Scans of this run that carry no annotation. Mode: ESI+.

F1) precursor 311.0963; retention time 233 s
92.055,24.2% 108.050,39.1% 110.066,3.7% 127.057,4.1% 141.061,4.3% 154.069,11.6% 155.077,7.3% 156.020,37.7% 156.085,100.0% 157.088,6.4% 173.067,8.1% 218.034,6.8% 230.091,4.2% 245.116,10.9% 311.096,14.1%

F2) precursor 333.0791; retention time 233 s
105.039,28.9% 149.068,100.0% 150.070,10.6% 179.012,3.2% 181.059,6.2% 197.022,5.2% 215.033,10.3% 230.079,3.3% 285.079,4.7% 331.226,3.1%

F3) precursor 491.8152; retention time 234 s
73.032,15.9% 80.059,18.2% 87.048,14.6% 89.065,100.0% 102.073,27.0% 117.096,8.3% 124.088,17.9% 133.093,87.5% 146.103,11.2% 149.068,14.7% 177.120,20.6% 179.010,9.3% 197.023,11.9% 215.033,20.8% 233.088,13.9% 267.067,18.0% 279.151,11.9% 281.024,19.2% 281.151,13.3% 285.079,37.3% 297.165,9.1% 303.043,13.8%

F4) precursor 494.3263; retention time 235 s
73.033,16.3% 80.060,21.2% 87.048,20.1% 89.065,76.3% 102.073,26.6% 124.087,29.3% 133.093,100.0% 134.095,12.4% 149.068,17.8% 155.108,10.4% 177.121,21.6% 197.023,33.1% 215.033,47.5% 233.089,20.7% 267.068,52.6% 281.025,11.1% 283.166,19.2% 285.035,11.8% 285.079,82.3% 303.047,32.3% 311.096,11.5% 492.286,11.5%

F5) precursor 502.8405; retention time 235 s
73.033,10.4% 80.060,9.4% 87.048,12.3% 89.065,87.6% 102.072,7.8% 105.039,10.1% 124.087,17.0% 133.093,100.0% 144.086,16.2% 177.122,45.0% 181.060,7.9% 197.023,8.6% 215.033,16.2% 221.146,8.1% 233.090,12.2% 267.066,22.0% 277.116,15.6% 285.079,35.3% 291.174,9.4% 295.064,27.2% 313.076,19.9% 501.284,18.5%

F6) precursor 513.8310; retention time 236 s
89.064,61.4% 95.091,12.7% 102.073,18.6% 103.045,10.9% 109.107,27.2% 124.088,14.6% 127.046,11.3% 133.094,100.0% 135.125,34.1% 137.103,13.4% 144.084,13.7% 166.100,16.7% 175.157,20.5% 177.121,29.6% 193.168,33.1% 211.181,44.1% 233.090,24.6% 277.117,13.2% 283.039,21.4% 303.136,19.8% 305.151,26.2% 307.165,13.5%

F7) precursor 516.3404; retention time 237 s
73.034,17.4% 80.059,20.0% 87.049,9.6% 89.065,89.5% 102.073,25.7% 109.107,11.2% 124.088,23.1% 131.077,8.2% 133.093,100.0% 135.123,13.5% 146.101,7.6% 155.107,9.7% 175.158,10.3% 177.122,26.6% 193.168,23.3% 211.180,20.7% 233.090,10.8% 303.134,6.9% 305.150,24.8% 307.167,11.0% 513.300,6.9% 513.805,13.7%

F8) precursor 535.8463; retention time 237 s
73.033,8.2% 80.060,8.8% 89.065,67.5% 102.073,14.0% 124.088,15.0% 133.093,100.0% 134.097,9.9% 144.085,35.6% 155.107,5.6% 166.099,23.7% 175.107,6.8% 177.121,62.0% 178.128,7.6% 188.114,14.5% 221.150,15.1% 233.091,6.2% 323.166,5.4% 323.200,7.1% 325.143,8.3% 347.187,5.7% 513.294,5.7% 533.317,5.5%

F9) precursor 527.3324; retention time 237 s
80.059,8.3% 87.049,9.4% 89.065,96.9% 102.072,16.0% 117.098,6.9% 124.088,18.1% 133.093,100.0% 134.097,6.2% 144.087,9.4% 146.102,10.1% 155.106,6.5% 166.097,6.5% 177.121,46.7% 178.123,6.2% 181.061,15.2% 221.149,11.2% 283.042,8.1% 283.189,6.6% 305.152,7.7% 317.151,5.6% 319.167,7.5% 525.288,6.3%

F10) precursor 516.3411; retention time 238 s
80.059,7.7% 87.050,14.4% 89.065,53.1% 102.074,8.0% 124.085,8.6% 133.093,43.7% 135.121,6.3% 175.156,6.0% 177.122,10.9% 193.171,6.1% 197.026,6.9% 211.180,13.4% 215.035,7.2% 233.088,18.1% 277.118,8.4% 285.075,9.3% 305.152,100.0% 306.151,10.3% 307.136,5.8% 307.165,6.4% 307.203,9.9% 309.182,7.0%

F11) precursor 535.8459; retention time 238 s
73.033,8.1% 87.049,11.3% 89.065,64.3% 102.073,15.6% 124.087,17.9% 133.093,100.0% 134.097,6.2% 144.086,12.6% 146.103,10.9% 155.110,10.1% 166.097,8.4% 177.121,34.2% 188.115,6.9% 221.153,7.0% 233.090,9.4% 259.099,6.3% 277.109,16.6% 277.159,6.2% 323.167,6.2% 325.143,8.9% 337.123,11.6% 533.294,6.9%

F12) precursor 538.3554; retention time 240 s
73.034,18.0% 80.059,20.0% 87.049,13.6% 89.064,88.0% 102.073,34.4% 124.088,23.2% 133.093,100.0% 134.096,9.7% 177.121,29.5% 233.092,7.5% 259.094,6.2% 261.112,6.0% 277.110,18.3% 281.152,5.9% 325.143,31.4% 325.176,10.6% 326.151,8.7% 331.166,6.4% 337.119,19.0% 343.178,5.9% 535.312,14.1% 536.315,5.9%

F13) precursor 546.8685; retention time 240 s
80.060,3.2% 89.065,18.4% 102.074,3.8% 124.088,3.9% 133.093,26.4% 177.121,9.0% 233.090,15.9% 335.199,3.5% 337.122,100.0% 338.125,19.1% 545.227,3.1%

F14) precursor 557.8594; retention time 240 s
87.048,8.7% 89.065,61.7% 102.073,15.8% 124.087,10.0% 133.093,100.0% 134.096,13.2% 144.084,21.7% 149.068,9.2% 155.110,13.5% 166.098,15.7% 177.121,51.5% 188.109,7.5% 221.152,12.5% 233.086,7.8% 259.072,8.6% 259.102,13.8% 277.110,41.5% 347.165,8.2% 347.195,10.1% 349.179,8.9% 349.213,10.4% 555.217,9.9%

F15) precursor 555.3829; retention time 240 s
87.048,12.4% 89.064,59.9% 102.075,13.2% 123.089,10.6% 124.089,11.6% 131.079,8.8% 133.093,100.0% 144.085,28.8% 149.068,9.6% 155.110,9.2% 166.100,13.2% 177.122,62.5% 221.151,14.7% 233.092,12.1% 259.099,18.1% 277.111,50.1% 285.083,10.3% 347.200,12.1% 349.211,9.4% 535.325,11.2% 553.329,20.1% 553.359,30.5%

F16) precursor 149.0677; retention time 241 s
77.043,23.1% 95.054,34.8% 105.041,100.0% 106.045,8.6% 149.068,16.1%

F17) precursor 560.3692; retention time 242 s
73.034,7.8% 80.060,13.4% 87.050,9.1% 89.065,72.4% 102.073,28.5% 124.087,27.5% 131.077,7.3% 133.093,100.0% 146.100,8.0% 149.068,13.5% 155.109,14.9% 177.122,40.5% 217.133,13.9% 219.150,6.7% 221.154,8.6% 235.147,7.5% 249.160,16.4% 335.201,11.0% 337.123,67.5% 338.127,14.7% 349.212,7.0% 557.330,6.9%

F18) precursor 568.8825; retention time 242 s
73.034,10.3% 80.058,6.1% 87.050,11.6% 89.065,84.4% 90.068,5.1% 102.073,16.0% 113.064,4.5% 124.088,14.7% 133.093,100.0% 134.094,5.8% 144.085,14.4% 155.108,14.2% 166.098,11.0% 175.107,5.5% 177.122,57.8% 178.125,4.6% 181.061,7.3% 184.083,14.9% 221.150,13.3% 261.111,8.1% 385.205,7.6% 567.333,20.8%

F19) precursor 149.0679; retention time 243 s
77.044,22.8% 95.054,38.4% 96.058,3.4% 105.042,100.0% 106.043,9.5% 149.068,21.0%

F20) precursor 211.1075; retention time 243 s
77.044,5.4% 95.055,11.2% 105.039,100.0% 106.043,5.5% 149.068,47.7% 150.071,4.4%

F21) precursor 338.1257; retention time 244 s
98.977,22.4% 99.049,22.4% 105.039,100.0% 105.077,33.5% 107.090,23.3% 109.036,23.7% 135.086,25.3% 149.067,48.8% 153.100,22.0% 163.083,31.9% 167.080,29.7% 197.023,71.9% 215.035,77.8% 217.128,23.1% 243.107,19.5% 267.068,28.6% 279.170,27.1% 285.079,46.1% 320.235,19.7% 336.169,53.2% 336.204,55.9% 338.125,71.6%

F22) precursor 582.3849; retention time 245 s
87.048,14.1% 89.065,94.9% 102.073,22.8% 107.054,19.8% 124.088,41.4% 133.093,100.0% 146.104,11.7% 155.108,15.1% 177.122,41.6% 221.152,11.5% 265.161,11.2% 267.066,10.8% 267.171,62.4% 291.050,10.2% 317.136,13.3% 337.124,27.0% 338.131,11.4% 365.163,10.6% 501.205,13.0% 579.349,19.6% 579.376,20.2% 580.382,11.1%

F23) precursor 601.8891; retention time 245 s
73.034,5.7% 80.060,7.1% 87.050,15.3% 89.065,70.1% 90.068,5.8% 102.073,30.2% 107.055,6.7% 124.089,26.5% 133.093,100.0% 144.085,13.3% 146.102,9.5% 155.108,12.3% 166.098,13.6% 177.121,38.1% 221.151,14.8% 283.187,8.8% 317.132,7.4% 337.121,7.3% 365.154,10.4% 389.066,6.5% 407.077,19.6% 409.076,5.5%

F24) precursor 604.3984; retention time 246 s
73.032,7.5% 80.060,13.5% 87.048,10.5% 89.065,65.1% 102.074,21.8% 111.080,9.8% 117.098,5.0% 124.088,28.6% 133.093,100.0% 146.103,8.7% 155.108,13.5% 175.108,4.8% 177.122,34.1% 221.149,5.5% 289.158,8.7% 291.171,7.6% 323.197,6.4% 337.123,9.8% 365.154,14.4% 366.162,5.3% 409.075,5.5% 601.354,6.3%

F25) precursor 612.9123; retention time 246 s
80.060,5.8% 87.050,12.2% 89.065,65.3% 97.034,5.6% 102.075,9.9% 107.056,14.6% 115.046,10.6% 124.088,14.1% 131.077,7.3% 133.058,18.7% 133.093,100.0% 144.085,17.0% 155.108,19.0% 166.099,14.8% 177.121,40.6% 189.138,8.9% 221.150,14.7% 267.172,5.9% 281.167,14.9% 283.184,28.0% 337.119,5.5% 611.355,17.3%

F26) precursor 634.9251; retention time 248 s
80.059,8.0% 87.049,10.7% 89.064,57.3% 90.067,5.2% 102.073,9.1% 124.087,16.1% 133.093,100.0% 134.096,5.6% 144.085,17.0% 146.101,11.7% 155.108,7.8% 177.122,54.9% 181.060,5.8% 221.149,17.0% 316.126,5.2% 319.171,6.2% 321.148,7.4% 323.203,10.3% 407.224,7.2% 411.183,5.1% 557.244,6.0% 633.371,17.2%

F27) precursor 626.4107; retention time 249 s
80.059,5.9% 87.049,5.9% 89.065,26.2% 102.072,10.0% 107.055,3.2% 124.087,11.4% 131.079,3.4% 133.093,35.3% 151.046,13.7% 155.108,3.5% 169.058,3.7% 177.122,11.7% 233.091,3.6% 309.178,3.3% 316.124,3.9% 337.121,4.2% 479.012,4.5% 540.033,3.6% 541.034,10.3% 622.053,5.9% 623.061,100.0% 624.062,24.5%

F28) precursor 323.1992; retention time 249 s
81.075,3.8% 93.074,4.7% 105.039,5.5% 107.092,4.8% 119.092,6.3% 123.087,6.3% 133.071,4.7% 137.103,4.3% 147.088,3.9% 149.067,5.7% 153.099,4.4% 161.104,4.5% 177.102,5.0% 179.019,4.2% 197.023,11.3% 215.038,13.4% 249.157,17.4% 281.062,3.9% 305.183,5.3% 321.145,8.5% 321.182,13.1% 323.199,100.0%

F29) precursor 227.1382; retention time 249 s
79.058,20.8% 81.074,21.2% 91.059,34.9% 93.075,53.7% 95.054,19.8% 95.089,55.1% 97.035,8.8% 105.040,100.0% 105.074,20.4% 107.055,26.4% 107.091,38.6% 117.076,32.5% 119.091,16.2% 121.072,16.3% 121.107,20.5% 125.064,10.2% 130.084,19.5% 135.088,10.1% 135.123,53.0% 145.108,72.5% 149.067,75.4% 163.119,44.5%

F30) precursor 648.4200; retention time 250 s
89.064,10.9% 124.086,4.1% 133.092,16.6% 149.068,5.5% 177.121,5.3% 335.195,4.3% 337.120,100.0% 338.125,12.9%

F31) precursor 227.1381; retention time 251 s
79.059,11.7% 91.059,6.6% 93.076,5.7% 95.053,7.2% 95.091,8.8% 105.038,100.0% 105.075,12.6% 106.043,9.5% 107.091,9.9% 109.070,4.9% 119.056,27.5% 119.093,6.2% 121.105,5.2% 123.086,5.1% 135.123,5.8% 149.067,63.2% 150.071,8.2% 151.120,5.6% 163.083,8.2% 163.119,6.6% 179.012,5.0% 215.034,8.0%

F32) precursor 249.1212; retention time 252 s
98.980,69.1% 99.050,4.8% 105.038,6.5% 105.075,5.0% 107.054,100.0% 108.057,7.8% 109.070,4.7% 116.992,33.1% 119.094,5.1% 133.070,8.4% 135.002,22.1% 143.088,5.5% 147.087,14.4% 147.121,7.2% 159.005,12.6% 177.013,6.0% 215.035,8.7%

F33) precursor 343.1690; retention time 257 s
105.038,100.0% 105.075,4.4% 106.043,7.2% 107.090,4.3% 123.085,8.6% 125.102,6.9% 127.117,5.7% 131.091,5.5% 137.102,4.6% 139.082,5.3% 141.097,6.8% 151.117,7.4% 153.099,4.1% 155.113,6.1% 163.055,4.6% 163.082,81.8% 164.085,11.6% 165.098,4.6% 179.114,4.4% 181.058,8.3% 193.169,4.6% 209.162,4.3%

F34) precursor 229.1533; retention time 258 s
81.074,12.9% 91.057,8.1% 93.072,10.8% 95.054,8.9% 105.038,100.0% 105.075,11.4% 106.043,16.5% 107.093,9.8% 119.090,14.4% 123.086,8.6% 123.122,6.2% 131.090,6.4% 133.071,7.2% 133.107,5.9% 147.123,17.5% 149.066,85.4% 150.069,13.9% 157.110,14.4% 160.998,5.9% 179.011,9.4% 197.019,21.1% 215.032,26.6%

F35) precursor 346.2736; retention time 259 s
105.038,54.6% 105.075,34.2% 107.089,60.8% 123.086,100.0% 125.101,33.3% 127.117,73.5% 131.091,32.7% 133.107,28.1% 135.123,28.3% 149.102,81.9% 151.118,29.1% 155.114,56.5% 163.081,39.1% 164.086,28.2% 165.134,51.8% 175.154,33.9% 189.137,32.1% 193.167,74.2% 207.147,30.6% 211.178,58.5% 275.210,42.0% 293.223,45.2%

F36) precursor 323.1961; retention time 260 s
79.060,5.7% 93.075,7.3% 95.092,8.7% 107.056,6.1% 108.050,8.0% 111.087,5.5% 123.085,10.9% 135.084,7.0% 137.104,6.9% 142.072,7.0% 149.104,7.3% 156.019,17.0% 159.088,8.7% 167.115,7.9% 179.014,5.5% 197.016,5.7% 205.095,7.5% 207.064,6.7% 215.033,5.8% 305.186,8.8% 321.180,39.6% 323.196,100.0%

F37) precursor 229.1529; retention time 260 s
77.045,4.9% 93.074,5.1% 95.051,6.9% 105.039,100.0% 105.075,7.6% 106.043,11.8% 107.091,8.5% 109.107,4.9% 118.951,6.4% 127.081,5.6% 133.108,5.3% 147.122,4.6% 149.066,77.8% 150.068,15.5% 151.118,5.8% 160.999,7.8% 163.030,5.3% 179.011,10.6% 197.018,8.4% 215.031,30.5%

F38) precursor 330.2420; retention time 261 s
105.038,26.0% 121.107,3.1% 125.064,16.6% 127.117,8.8% 149.066,100.0% 149.103,3.5% 150.068,6.2% 155.114,5.4% 163.119,6.8% 181.132,5.7% 191.115,9.2% 209.126,34.4% 210.129,4.4% 277.188,4.6% 295.203,4.2%

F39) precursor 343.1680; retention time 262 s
93.075,5.2% 95.054,6.7% 97.069,3.5% 105.038,100.0% 106.042,7.5% 107.090,4.6% 119.091,3.7% 121.107,4.0% 123.086,8.2% 125.103,11.3% 131.092,8.5% 135.085,6.2% 139.081,4.1% 149.068,3.6% 149.103,11.8% 155.115,5.8% 163.082,100.0% 163.118,4.5% 164.087,10.6% 189.130,3.5% 193.167,4.2% 197.020,5.1%

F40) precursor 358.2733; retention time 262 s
85.066,3.9% 105.039,86.1% 106.044,4.4% 111.087,4.0% 123.086,4.3% 125.067,7.5% 127.117,3.8% 133.105,4.6% 135.087,6.0% 149.103,6.0% 155.120,4.4% 163.034,3.9% 163.052,4.7% 163.083,100.0% 164.085,5.7% 165.065,3.6% 183.111,4.2% 209.128,5.2% 229.082,3.8% 259.128,3.7% 289.185,4.2% 306.086,4.2%

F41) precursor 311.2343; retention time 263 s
93.074,8.2% 95.054,7.8% 105.038,62.6% 105.075,9.7% 107.090,21.9% 121.106,7.6% 123.085,18.2% 125.065,8.6% 125.101,19.6% 127.117,11.2% 131.091,9.8% 135.086,6.6% 135.124,6.9% 145.108,9.3% 147.124,11.6% 149.066,100.0% 149.102,17.3% 163.120,7.3% 165.135,8.4% 175.156,9.8% 189.136,7.1% 209.127,8.2%

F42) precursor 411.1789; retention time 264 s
95.054,8.8% 105.074,8.8% 107.090,18.2% 131.091,41.7% 132.094,7.4% 149.102,43.2% 150.105,7.1% 157.092,8.6% 163.120,7.1% 165.096,7.4% 167.114,8.3% 197.081,8.3% 209.119,7.6% 231.111,19.9% 273.111,6.9% 291.131,52.9% 292.138,9.0% 351.156,100.0% 352.160,12.5% 409.237,20.3% 409.269,24.6% 411.179,84.4%

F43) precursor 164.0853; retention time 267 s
77.043,19.1% 95.053,29.5% 105.039,100.0% 106.043,7.6%

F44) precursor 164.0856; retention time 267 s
77.043,21.1% 95.053,32.1% 105.039,100.0% 106.043,8.7%

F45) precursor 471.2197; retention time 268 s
107.054,8.9% 131.055,5.0% 133.070,16.6% 137.066,17.2% 147.050,8.0% 147.087,6.6% 161.067,20.4% 162.074,27.6% 163.082,9.7% 171.088,4.9% 185.103,9.3% 229.095,10.1% 233.088,19.4% 235.085,23.4% 249.138,6.9% 255.111,10.2% 261.120,47.0% 262.124,6.5% 267.113,13.6% 277.134,11.5% 309.161,100.0% 310.164,24.3%

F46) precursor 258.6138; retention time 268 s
77.043,3.7% 95.054,4.2% 105.038,100.0% 106.042,9.4% 133.022,4.9% 160.997,5.8% 163.082,36.1% 164.086,5.5% 179.009,17.2% 197.021,29.2% 198.025,4.2% 215.032,51.1% 216.032,3.5%

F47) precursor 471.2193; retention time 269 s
107.054,10.2% 133.070,8.7% 135.085,4.9% 137.066,9.0% 147.086,5.0% 149.065,7.0% 161.066,14.6% 162.074,13.0% 163.034,4.6% 163.080,7.2% 185.105,7.6% 229.096,5.2% 233.087,37.7% 234.088,7.6% 235.085,16.1% 261.120,100.0% 262.124,16.0% 263.053,6.8% 267.114,10.5% 277.133,7.7% 309.161,48.6% 310.167,10.6%

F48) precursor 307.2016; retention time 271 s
79.058,6.7% 95.053,8.6% 105.038,34.1% 105.072,13.5% 123.086,7.0% 131.092,15.7% 133.021,7.0% 133.108,14.0% 137.068,10.4% 145.108,7.7% 149.103,7.0% 153.099,7.8% 163.082,8.2% 175.083,7.4% 179.012,7.2% 197.021,12.2% 215.033,30.4% 229.040,7.7% 290.222,27.2% 291.226,7.0% 305.176,6.9% 307.200,100.0%

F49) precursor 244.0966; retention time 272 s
95.054,9.1% 105.038,44.2% 106.042,19.8% 107.044,4.8% 133.020,6.0% 149.067,4.6% 151.035,6.6% 160.997,11.6% 164.091,7.9% 179.009,23.3% 191.070,5.2% 197.020,30.8% 203.038,6.0% 215.031,100.0% 216.031,4.5%

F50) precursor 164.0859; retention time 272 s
77.043,20.8% 95.054,31.0% 105.040,100.0% 106.043,7.7%

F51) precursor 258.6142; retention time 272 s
77.043,4.0% 95.053,4.5% 105.038,100.0% 106.041,9.5% 160.998,13.5% 163.082,32.1% 164.086,4.9% 179.010,29.2% 193.026,3.2% 197.021,53.9% 198.024,4.4% 211.037,5.0% 215.032,79.8% 216.035,6.4% 229.049,4.2% 233.044,4.5%

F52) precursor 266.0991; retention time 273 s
77.042,4.9% 95.053,11.1% 105.039,100.0% 106.042,7.9% 127.118,4.3% 130.986,9.4% 132.982,4.8% 146.981,4.2% 148.997,20.7% 150.991,77.0% 151.992,7.7% 163.085,11.8% 169.001,34.5% 182.982,4.7% 191.024,13.6% 200.993,7.3% 207.039,4.4% 209.035,33.0% 212.995,15.0% 231.004,7.3% 235.017,6.7% 253.025,27.1%

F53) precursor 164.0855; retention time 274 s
77.043,21.1% 95.053,33.0% 105.039,100.0% 106.043,8.2%

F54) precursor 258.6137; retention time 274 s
95.054,6.7% 105.038,100.0% 106.042,9.2% 133.023,3.1% 151.034,3.7% 160.998,11.9% 163.082,38.2% 164.085,6.3% 179.009,26.4% 180.012,3.0% 197.020,54.6% 198.024,4.7% 211.037,7.3% 215.032,87.5% 216.035,6.6% 229.048,5.2% 233.043,5.0%

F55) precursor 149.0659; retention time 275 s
77.043,20.5% 95.053,32.2% 96.059,4.1% 105.041,100.0% 106.047,7.5% 149.066,18.5%

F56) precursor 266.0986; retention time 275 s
77.042,6.1% 95.053,11.3% 105.038,100.0% 105.075,5.6% 106.042,6.4% 130.984,10.0% 137.004,7.8% 148.995,16.7% 149.102,6.1% 150.990,62.7% 151.996,6.4% 160.994,5.9% 163.082,10.7% 169.001,31.3% 179.007,5.0% 191.026,10.3% 209.035,26.0% 212.993,13.7% 215.032,16.6% 231.001,5.5% 249.157,4.9% 253.026,19.3%

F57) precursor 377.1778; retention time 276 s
105.038,23.9% 145.076,5.2% 157.060,3.8% 160.998,9.3% 166.064,4.0% 173.055,3.8% 179.009,22.3% 191.066,10.0% 197.021,44.2% 197.091,20.9% 206.096,8.4% 209.076,12.5% 215.032,73.5% 216.035,6.1% 233.043,4.3% 255.065,5.7% 258.112,100.0% 259.115,5.0% 277.086,8.3% 295.097,41.1% 296.101,5.9% 313.109,25.6%

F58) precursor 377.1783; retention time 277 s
105.038,22.8% 145.077,9.4% 154.082,3.2% 160.998,8.8% 173.057,3.2% 179.010,22.4% 191.068,10.3% 197.021,41.9% 197.092,22.8% 206.098,13.0% 209.077,11.9% 215.032,66.1% 216.035,4.8% 233.044,4.6% 255.066,4.5% 258.113,100.0% 259.115,5.1% 277.087,9.2% 295.098,51.1% 296.101,6.9% 313.109,30.9% 314.111,4.2%

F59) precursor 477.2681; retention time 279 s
105.038,20.2% 117.096,10.2% 163.082,100.0% 164.086,12.9% 239.138,32.8% 240.142,5.0%

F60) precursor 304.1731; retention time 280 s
105.039,32.1% 149.066,15.6% 160.999,12.5% 173.056,6.7% 179.008,25.2% 191.065,9.4% 197.020,53.9% 209.078,10.2% 213.086,11.3% 215.031,100.0% 229.084,12.7% 231.099,15.1% 243.097,10.4% 245.078,7.3% 247.093,29.5% 251.103,8.6% 257.114,7.6% 269.115,30.3% 271.134,7.9% 287.126,33.0% 288.128,6.9% 295.098,10.2%

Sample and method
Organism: Homo sapiens
Mass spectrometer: maXis
Preparation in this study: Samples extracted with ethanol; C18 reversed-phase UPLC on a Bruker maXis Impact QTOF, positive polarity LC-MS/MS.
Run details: method: C18 RP-UPLC maXis Impact positive mode; clinical group: healthy late preterm infant; material: oral cavity swab
Accession: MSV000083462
